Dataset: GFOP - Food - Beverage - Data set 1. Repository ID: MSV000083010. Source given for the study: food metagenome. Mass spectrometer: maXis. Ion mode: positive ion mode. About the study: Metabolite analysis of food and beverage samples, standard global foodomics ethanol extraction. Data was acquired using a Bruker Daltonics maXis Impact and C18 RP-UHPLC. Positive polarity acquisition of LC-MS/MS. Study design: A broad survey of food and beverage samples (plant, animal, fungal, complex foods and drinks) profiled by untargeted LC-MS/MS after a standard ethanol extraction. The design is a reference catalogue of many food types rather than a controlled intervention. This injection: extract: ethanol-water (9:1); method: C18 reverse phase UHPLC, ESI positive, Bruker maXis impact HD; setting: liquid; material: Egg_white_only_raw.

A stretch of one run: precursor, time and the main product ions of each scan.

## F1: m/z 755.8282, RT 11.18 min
# HIGH
755.825
# LOW
184.066 407.007 701.543

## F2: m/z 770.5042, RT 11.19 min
# HIGH
770.500
# LOW
629.540

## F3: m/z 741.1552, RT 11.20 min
# HIGH
741.152
# LOW
184.066

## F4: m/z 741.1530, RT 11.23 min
# HIGH
741.151
# LOW
603.531

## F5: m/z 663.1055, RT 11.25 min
# HIGH
663.104
# LOW
136.059

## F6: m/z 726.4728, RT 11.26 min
# HIGH
726.144 726.478 726.813
# LOW
725.137 725.466

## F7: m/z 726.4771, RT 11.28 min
# HIGH
726.141 726.476 726.810
# LOW
725.458 725.809

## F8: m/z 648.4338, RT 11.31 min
# HIGH
648.430
# MID
264.263
# LOW
282.275 645.494

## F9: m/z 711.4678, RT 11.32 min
# HIGH
711.468 711.803

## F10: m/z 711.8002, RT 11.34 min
# HIGH
711.466 711.802 712.134
# LOW
711.716

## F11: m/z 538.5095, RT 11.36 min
# HIGH
264.264
# MID
252.264 265.267 282.274
# LOW
283.278 520.499

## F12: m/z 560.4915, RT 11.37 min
# HIGH
560.491
# MID
559.505
# LOW
559.398
